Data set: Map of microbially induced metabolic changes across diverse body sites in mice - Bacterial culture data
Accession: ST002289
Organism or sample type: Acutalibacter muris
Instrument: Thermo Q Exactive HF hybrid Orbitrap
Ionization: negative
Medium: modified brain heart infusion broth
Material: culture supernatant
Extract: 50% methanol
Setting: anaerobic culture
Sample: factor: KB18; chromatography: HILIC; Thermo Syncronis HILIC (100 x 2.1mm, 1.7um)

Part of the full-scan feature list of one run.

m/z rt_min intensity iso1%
100.926 0.07 1.3e4 -
83.025 0.10 5.1e4 -
100.926 0.12 1.5e4 -
100.914 0.16 2.3e4 -
100.926 0.19 1.4e4 -
100.926 0.24 1.4e4 -
100.926 0.31 1.9e4 -
83.025 0.36 5.1e4 -
100.926 0.38 1.7e4 -
233.153 0.45 1.3e4 -
374.243 0.49 1.0e5 -
223.133 0.49 1.7e4 -
100.926 0.49 1.5e4 -
239.128 0.50 4.8e4 -
355.156 0.51 4.8e4 -
297.732 0.51 3.9e4 -
299.729 0.51 1.8e4 -
295.734 0.53 3.3e4 17
223.027 0.55 9.6e4 -
241.038 0.55 9.5e4 -
167.836 0.55 6.1e4 -
169.833 0.55 5.9e4 -
137.024 0.55 4.8e4 -
180.066 0.55 4.5e4 -
117.924 0.55 4.4e4 -
194.045 0.55 4.3e4 -
287.043 0.55 3.6e4 -
311.221 0.55 3.6e4 -
286.128 0.55 3.5e4 -
313.237 0.55 3.3e4 -
115.897 0.55 3.2e4 -
169.834 0.55 2.4e4 -
171.831 0.55 2.2e4 -
293.174 0.55 2.2e4 -
171.830 0.55 1.2e4 -
136.862 0.55 1.2e4 -
173.925 0.56 1.1e5 -
131.071 0.56 6.9e4 -
163.897 0.56 3.8e4 -
129.936 0.56 3.1e4 -
141.001 0.56 2.9e4 -
119.907 0.56 2.7e4 -
115.943 0.56 2.7e4 -
83.930 0.56 2.2e4 -
212.936 0.56 2.2e4 -
498.787 0.56 2.1e4 17
165.894 0.56 1.3e4 -
109.040 0.56 1.1e4 -
100.926 0.58 9.9e4 4
90.933 0.58 9.8e4 -
171.946 0.58 8.5e4 -
194.923 0.58 8.3e4 -
543.779 0.58 7.9e4 -
157.011 0.58 6.8e4 -
235.925 0.58 5.7e4 -
498.782 0.58 5.1e4 7
138.019 0.58 4.9e4 -
101.941 0.58 4.5e4 -
97.931 0.58 4.3e4 -
330.103 0.58 3.8e4 -
145.931 0.58 3.6e4 -
92.929 0.58 3.6e4 -
189.920 0.58 3.5e4 -
102.948 0.58 3.5e4 -
201.957 0.58 3.3e4 -
102.956 0.58 3.2e4 -
190.949 0.58 3.1e4 -
260.915 0.58 2.9e4 -
164.071 0.58 2.5e4 -
188.948 0.58 2.5e4 -
84.990 0.58 2.4e4 -
136.894 0.58 2.3e4 -
529.800 0.58 2.3e4 -
108.935 0.58 2.1e4 -
136.051 0.58 2.0e4 -
111.019 0.58 2.0e4 -
101.924 0.58 2.0e4 -
184.934 0.58 2.0e4 -
243.967 0.58 1.8e4 -
541.784 0.58 1.5e4 -
299.918 0.58 1.3e4 -
270.941 0.58 1.3e4 -
338.857 0.58 1.2e4 -
496.786 0.58 1.2e4 -
104.928 0.58 1.2e4 -
159.065 0.58 1.2e4 -
568.769 0.58 1.2e4 -
192.944 0.58 1.2e4 -
117.019 0.58 1.2e4 -
188.932 0.58 1.1e4 -
128.959 0.59 7.8e4 -
158.081 0.59 2.8e4 -
116.035 0.59 1.9e4 -
180.899 0.59 1.7e4 -
202.907 0.59 1.6e4 -
144.066 0.59 1.5e4 -
215.867 0.59 1.2e4 -
133.014 0.59 1.2e4 -
205.839 0.60 7.7e4 -
207.836 0.60 7.0e4 -
